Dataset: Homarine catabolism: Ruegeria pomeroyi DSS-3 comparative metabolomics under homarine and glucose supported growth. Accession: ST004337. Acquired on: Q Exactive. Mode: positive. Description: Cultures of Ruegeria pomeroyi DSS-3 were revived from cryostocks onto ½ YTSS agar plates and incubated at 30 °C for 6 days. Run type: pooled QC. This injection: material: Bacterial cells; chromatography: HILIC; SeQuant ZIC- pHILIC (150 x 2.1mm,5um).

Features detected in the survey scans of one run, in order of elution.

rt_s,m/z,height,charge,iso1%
572,552.559,6.7e4,-,-
572,472.555,6.7e4,-,-
572,394.049,5.1e4,-,-
572,232.044,4.1e4,-,-
572,145.062,3.5e4,-,-
572,123.940,2.8e4,-,-
573,606.062,2.1e5,-,-
573,874.074,1.8e5,-,-
573,450.048,1.7e5,-,-
573,664.058,1.0e5,-,-
573,171.076,1.0e5,-,-
573,392.052,8.2e4,-,-
573,713.566,6.9e4,-,-
573,611.055,5.5e4,-,-
573,579.560,5.5e4,-,-
573,740.567,5.2e4,-,-
573,666.054,4.9e4,-,-
573,363.553,4.7e4,-,-
573,550.562,4.6e4,-,-
573,166.086,4.2e4,-,-
573,654.073,3.6e4,-,-
573,226.768,3.3e4,-,-
574,656.070,1.2e5,-,-
574,877.069,7.8e4,1,66
574,314.544,3.4e4,-,-
574,67.042,2.8e4,-,-
574,111.067,2.7e4,-,-
575,283.050,1.8e5,-,-
575,389.056,1.2e5,-,-
575,169.072,8.2e4,-,-
575,289.041,6.7e4,-,-
575,578.561,5.5e4,-,-
575,526.557,4.8e4,-,-
575,722.050,4.4e4,-,-
575,88.064,3.8e4,-,-
575,145.072,3.6e4,-,-
576,503.051,2.0e5,-,-
576,239.069,1.6e5,-,-
576,279.101,1.6e5,-,-
576,447.052,1.5e5,-,-
576,608.059,1.5e5,-,-
576,604.065,1.1e5,-,-
576,312.547,9.7e4,-,-
576,344.041,8.2e4,-,-
576,310.550,6.8e4,-,-
576,449.049,4.9e4,-,-
576,390.054,4.8e4,-,-
576,817.075,3.8e4,-,-
576,60.067,3.1e4,-,-
576,213.094,3.1e4,-,-
577,872.077,1.6e5,-,-
577,603.066,1.4e5,-,-
577,364.552,8.2e4,-,-
577,270.148,7.7e4,-,-
577,601.069,3.2e4,-,-
577,123.894,3.1e4,-,-
577,226.159,2.9e4,-,-
577,183.035,2.9e4,-,-
577,368.546,2.6e4,-,-
578,723.052,1.2e5,-,-
578,871.078,1.1e5,-,-
578,720.056,9.2e4,-,-
578,714.565,6.1e4,1,44
578,555.555,4.3e4,-,-
578,710.570,4.2e4,-,-
578,470.558,4.0e4,-,-
578,130.086,2.6e4,-,-
579,556.054,2.2e5,1,48
579,181.038,1.8e5,-,-
579,609.057,1.5e5,-,-
579,875.072,1.5e5,-,-
579,718.021,1.3e5,-,-
579,337.051,8.4e4,-,-
579,71.038,7.9e4,-,-
579,313.546,7.1e4,-,-
579,714.029,6.9e4,-,-
579,341.045,6.3e4,-,-
579,473.554,6.2e4,-,-
579,500.055,5.5e4,-,-
579,187.144,4.5e4,-,-
579,84.056,3.3e4,-,-
579,102.055,3.1e4,-,-
579,69.045,3.1e4,-,-
579,126.066,2.7e4,-,-
579,195.088,2.3e4,-,-
580,662.061,1.5e5,-,-
580,366.549,8.8e4,-,-
580,80.050,7.8e4,-,-
580,821.069,3.9e4,-,-
580,230.047,3.2e4,-,-
580,554.536,2.9e4,-,-
581,442.060,2.1e5,-,-
581,417.555,1.1e5,-,-
581,311.548,9.8e4,-,-
581,416.556,4.9e4,-,-
581,164.136,2.4e4,-,-
581,100.087,2.2e4,-,-
581,193.134,2.2e4,-,-
582,876.071,1.2e5,-,-
582,141.000,8.3e4,-,-
582,525.559,4.7e4,-,-
582,577.563,3.6e4,-,-
582,527.556,3.3e4,-,-
582,156.033,3.2e4,-,-
582,345.003,2.8e4,-,-
582,73.035,2.2e4,-,-
582,228.232,2.0e4,-,-
582,60.058,1.6e5,-,-
582,708.073,6.1e4,-,-
582,711.569,4.5e4,-,-
582,104.037,3.1e4,-,-
582,581.558,2.8e4,-,-
582,422.547,2.4e4,-,-
582,556.554,2.4e4,-,-
582,341.009,2.1e4,-,-
582,725.048,1.9e4,-,-
583,93.022,8.1e4,-,-
583,443.058,5.6e4,-,-
583,610.056,4.0e4,-,-
583,715.564,3.3e4,-,-
583,605.563,2.5e4,-,-
583,181.999,2.2e4,-,-
584,874.571,3.3e4,-,-
584,96.081,2.2e4,-,-
584,109.076,1.8e4,-,-
584,170.100,1.7e4,-,-
585,148.097,4.1e4,-,-
585,93.045,3.4e4,-,-
585,724.013,2.5e4,-,-
585,742.564,2.0e4,-,-
585,245.096,1.8e4,-,-
585,735.993,1.8e4,-,-
586,143.154,3.3e4,-,-
586,226.159,2.8e4,-,-
586,741.565,2.6e4,-,-
586,475.551,2.5e4,-,-
586,198.128,2.2e4,-,-
586,131.162,2.1e4,-,-
586,72.045,1.9e4,-,-
586,123.941,1.8e4,-,-
587,198.011,8.7e4,-,-
587,169.036,4.4e4,-,-
587,208.170,2.1e4,-,-
587,237.196,1.6e4,-,-
588,199.180,2.7e4,-,-
588,119.084,1.6e4,-,-
589,184.097,2.8e4,-,-
590,171.084,2.4e4,-,-
590,149.060,2.3e4,-,-
590,248.125,2.0e4,-,-
591,138.055,1.7e4,-,-
592,200.008,3.9e4,-,-
592,230.102,3.5e4,-,-
592,133.064,1.8e4,-,-
592,196.007,1.6e4,-,-
593,209.987,3.0e4,-,-
593,555.536,2.5e4,-,-
593,168.069,2.1e4,-,-
593,179.162,1.9e4,-,-
593,226.767,1.7e4,-,-
594,313.983,5.1e4,-,-
594,256.263,3.3e4,-,-
594,66.035,3.0e4,-,-
594,275.135,2.4e4,-,-
594,107.071,2.2e4,-,-
594,182.033,2.2e4,-,-
594,233.112,1.9e4,-,-
594,493.327,1.7e4,-,-
595,60.058,1.6e5,1,10
595,156.984,5.3e4,-,-
595,212.143,2.8e4,-,-
595,140.011,4.8e4,-,-
595,142.080,2.2e4,-,-
597,98.985,1.1e5,-,-
597,269.111,3.0e4,-,-
597,391.961,2.8e4,-,-
597,100.040,2.8e4,-,-
597,173.021,2.6e4,-,-
597,206.102,2.5e4,-,-
597,234.185,2.1e4,-,-
597,217.089,1.8e4,-,-
597,367.071,1.8e4,-,-
597,235.092,1.6e4,-,-
598,124.039,1.5e5,-,-
598,269.040,1.3e5,-,-
598,385.129,9.3e4,-,-
598,250.988,5.8e4,-,-
598,220.133,4.8e4,-,-
598,226.107,4.2e4,-,-
598,240.142,4.2e4,-,-
598,229.199,3.2e4,-,-
598,261.097,2.5e4,-,-
598,166.050,2.3e4,-,-
598,172.097,2.3e4,-,-
598,97.065,2.2e4,-,-
598,183.102,1.8e4,-,-
598,199.169,1.7e4,-,-
599,339.345,9.2e4,-,-
599,291.021,8.0e4,-,-
599,184.058,6.4e4,-,-
